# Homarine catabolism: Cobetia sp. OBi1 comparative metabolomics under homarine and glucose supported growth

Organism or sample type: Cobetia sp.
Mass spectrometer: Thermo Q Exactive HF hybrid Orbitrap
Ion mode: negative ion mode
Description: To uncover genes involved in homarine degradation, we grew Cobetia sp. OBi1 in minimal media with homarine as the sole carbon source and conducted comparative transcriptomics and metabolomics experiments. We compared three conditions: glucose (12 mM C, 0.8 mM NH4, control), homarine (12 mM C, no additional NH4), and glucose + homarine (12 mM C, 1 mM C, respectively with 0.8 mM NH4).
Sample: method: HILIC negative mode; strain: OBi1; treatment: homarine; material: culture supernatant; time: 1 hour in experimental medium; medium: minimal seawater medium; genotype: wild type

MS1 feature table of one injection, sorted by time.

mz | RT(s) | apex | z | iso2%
172.007 | 820 | 6.4e4 | - | -
61.009 | 820 | 6.3e4 | - | -
93.017 | 821 | 6.3e4 | - | -
96.984 | 822 | 6.6e4 | - | -
165.041 | 822 | 4.3e4 | - | -
237.125 | 823 | 1.0e5 | - | -
120.056 | 824 | 3.0e5 | - | -
131.036 | 824 | 2.9e5 | - | -
157.051 | 824 | 2.4e5 | - | -
171.067 | 824 | 2.3e5 | - | -
94.029 | 824 | 9.5e4 | - | -
61.036 | 824 | 8.5e4 | - | -
61.026 | 824 | 7.8e4 | - | -
113.024 | 824 | 6.2e4 | - | -
112.040 | 824 | 5.7e4 | - | -
234.923 | 824 | 5.5e4 | - | -
121.051 | 825 | 2.9e5 | - | -
130.040 | 825 | 2.8e5 | - | -
148.051 | 825 | 2.7e5 | - | -
133.051 | 825 | 2.1e5 | - | -
186.078 | 825 | 2.0e5 | - | -
187.062 | 825 | 1.1e5 | - | -
146.072 | 825 | 9.4e4 | - | -
198.079 | 825 | 9.2e4 | - | -
161.046 | 825 | 8.6e4 | - | -
119.024 | 825 | 8.3e4 | - | -
149.046 | 825 | 8.0e4 | - | -
184.063 | 825 | 6.4e4 | - | -
108.056 | 825 | 5.0e4 | - | -
108.039 | 825 | 4.3e4 | - | -
222.008 | 826 | 1.1e5 | - | -
61.001 | 827 | 2.4e5 | - | -
235.953 | 827 | 7.3e4 | - | -
176.932 | 828 | 1.5e5 | - | -
159.011 | 828 | 6.3e4 | - | -
89.023 | 829 | 7.9e4 | - | -
77.968 | 829 | 7.2e4 | - | -
215.083 | 829 | 6.2e4 | - | -
200.997 | 829 | 6.2e4 | - | -
123.928 | 829 | 4.2e4 | - | -
227.121 | 830 | 9.0e4 | - | -
219.175 | 831 | 7.9e4 | - | -
152.035 | 832 | 7.2e4 | - | -
212.018 | 833 | 1.1e5 | - | -
96.008 | 833 | 8.5e4 | - | -
114.019 | 834 | 1.3e5 | - | -
111.019 | 834 | 9.5e4 | - | -
287.954 | 834 | 8.8e4 | - | -
87.019 | 834 | 8.8e4 | - | -
115.003 | 834 | 6.0e4 | - | -
288.950 | 835 | 3.2e5 | - | -
118.040 | 835 | 2.7e5 | - | -
226.003 | 835 | 1.4e5 | - | -
198.078 | 835 | 1.2e5 | - | -
61.017 | 835 | 1.2e5 | - | -
128.967 | 835 | 1.1e5 | - | -
146.072 | 835 | 1.1e5 | - | -
96.056 | 835 | 1.0e5 | - | -
93.008 | 835 | 9.8e4 | - | -
135.035 | 835 | 7.0e4 | - | -
109.941 | 835 | 6.7e4 | - | -
184.991 | 836 | 3.7e5 | - | -
210.059 | 836 | 3.2e5 | - | -
210.992 | 836 | 2.4e5 | - | -
270.940 | 836 | 1.5e5 | - | -
93.020 | 836 | 1.0e5 | - | -
124.018 | 836 | 4.4e4 | - | -
114.994 | 838 | 3.5e5 | - | -
158.016 | 838 | 7.3e4 | - | -
270.926 | 839 | 1.5e5 | - | -
252.915 | 839 | 1.2e5 | - | -
190.965 | 839 | 1.1e5 | - | -
336.859 | 839 | 1.0e5 | - | -
284.268 | 839 | 1.0e5 | - | -
238.879 | 839 | 9.2e4 | - | -
196.976 | 840 | 1.7e5 | - | -
227.058 | 840 | 1.2e5 | - | -
185.999 | 841 | 1.4e5 | - | -
218.945 | 841 | 1.3e5 | - | -
314.865 | 843 | 3.3e5 | - | -
409.002 | 843 | 2.0e5 | - | -
112.998 | 843 | 1.7e5 | - | -
61.001 | 843 | 4.1e5 | - | -
196.885 | 843 | 2.7e5 | - | -
215.010 | 843 | 2.1e5 | - | -
314.877 | 843 | 1.6e5 | - | -
330.842 | 843 | 1.3e5 | - | -
212.132 | 843 | 1.2e5 | - | -
283.630 | 843 | 9.2e4 | - | -
216.897 | 844 | 3.2e5 | - | -
254.895 | 844 | 1.8e5 | - | -
189.078 | 844 | 1.7e5 | - | -
316.861 | 844 | 1.1e5 | - | -
61.115 | 845 | 2.8e5 | - | -
176.916 | 845 | 2.5e5 | - | -
97.207 | 845 | 2.0e5 | - | -
96.713 | 845 | 1.5e5 | - | -
232.874 | 845 | 1.2e5 | - | -
626.907 | 845 | 1.1e5 | - | -
180.981 | 845 | 7.9e4 | - | -
